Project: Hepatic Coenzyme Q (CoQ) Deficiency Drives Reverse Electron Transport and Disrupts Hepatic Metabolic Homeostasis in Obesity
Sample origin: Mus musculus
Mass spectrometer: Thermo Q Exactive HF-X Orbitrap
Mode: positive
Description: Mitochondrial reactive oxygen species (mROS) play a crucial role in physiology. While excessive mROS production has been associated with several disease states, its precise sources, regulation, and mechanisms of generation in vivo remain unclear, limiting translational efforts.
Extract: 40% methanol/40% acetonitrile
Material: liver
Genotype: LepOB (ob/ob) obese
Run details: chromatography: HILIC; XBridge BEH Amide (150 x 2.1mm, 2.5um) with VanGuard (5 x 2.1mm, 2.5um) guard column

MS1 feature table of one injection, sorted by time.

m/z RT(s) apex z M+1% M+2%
176.103 402 1.1e5 - - -
125.016 402 1.8e4 - - -
148.097 403 3.2e4 - - -
132.066 405 1.8e5 - - -
197.104 405 3.4e4 - - -
72.045 405 2.5e4 - - -
161.092 405 1.9e4 - - -
143.082 405 1.7e4 - - -
141.066 405 1.6e4 - - -
132.077 406 9.4e4 - - -
191.154 406 6.1e4 - - -
111.092 406 5.8e4 - - -
190.144 406 4.4e4 - - -
244.095 406 3.6e4 - - -
184.091 406 2.0e4 - - -
115.095 407 1.8e5 - - -
213.064 407 4.1e4 - - -
281.090 407 2.1e4 - - -
362.959 407 1.8e4 - - -
317.115 407 1.6e4 - - -
197.090 409 1.4e5 - - -
263.012 409 9.5e4 - - -
275.005 409 3.9e4 - - -
159.077 409 3.5e4 - - -
266.076 409 3.2e4 - - -
136.074 409 2.6e4 - - -
229.051 409 2.2e4 - - -
216.123 409 1.9e4 - - -
116.107 409 1.7e4 - - -
150.113 409 1.6e4 - - -
219.048 410 9.8e4 - - -
384.120 410 5.8e4 - - -
148.097 410 5.4e4 - - -
239.002 410 4.1e4 - - -
346.994 410 3.8e4 - - -
276.039 410 3.4e4 - - -
173.092 410 3.2e4 - - -
160.097 410 3.2e4 - - -
263.074 410 3.0e4 - - -
178.108 410 2.9e4 - - -
257.100 410 2.9e4 - - -
296.987 410 2.8e4 - - -
128.071 410 2.7e4 - - -
223.019 410 2.4e4 - - -
99.532 410 2.4e4 - - -
136.062 410 2.4e4 - - -
204.123 410 2.2e4 - - -
368.976 410 2.2e4 - - -
338.998 410 2.1e4 - - -
303.004 410 2.1e4 - - -
257.003 410 2.0e4 - - -
195.172 410 1.9e4 - - -
112.076 410 1.9e4 - - -
315.087 410 1.7e4 - - -
354.021 410 1.6e4 - - -
323.033 410 1.6e4 - - -
267.089 410 1.6e4 - - -
245.107 411 1.1e5 1 11 -
270.064 411 7.1e4 - - -
430.162 411 6.9e4 - - -
261.102 411 6.7e4 - - -
288.087 411 6.4e4 - - -
265.116 411 5.9e4 - - -
157.061 411 5.5e4 - - -
134.081 411 5.5e4 - - -
386.124 411 5.0e4 - - -
123.092 411 4.1e4 - - -
198.097 411 4.0e4 - - -
187.058 411 3.7e4 - - -
174.088 411 3.5e4 - - -
362.138 411 3.4e4 - - -
289.071 411 3.1e4 - - -
375.099 411 3.1e4 - - -
583.146 411 2.9e4 - - -
261.077 411 2.8e4 - - -
457.162 411 2.5e4 - - -
330.098 411 2.4e4 - - -
224.095 411 2.3e4 - - -
501.199 411 2.3e4 - - -
130.967 411 2.1e4 - - -
168.033 411 2.0e4 - - -
263.038 411 1.9e4 - - -
146.081 411 1.8e4 - - -
394.301 411 1.6e4 - - -
252.123 411 1.6e4 - - -
259.061 411 1.6e4 - - -
133.076 411 1.6e4 - - -
446.136 411 1.5e4 - - -
359.125 413 1.7e5 1 10 -
194.118 413 1.7e5 - - -
343.124 413 1.3e5 - - -
387.087 413 1.2e5 - - -
127.039 413 9.7e4 - - -
126.022 413 9.2e4 - - -
289.092 413 8.3e4 - - -
310.057 413 8.1e4 - - -
145.050 413 6.9e4 - - -
281.049 413 5.6e4 - - -
163.060 413 5.0e4 - - -
259.081 413 4.8e4 - - -
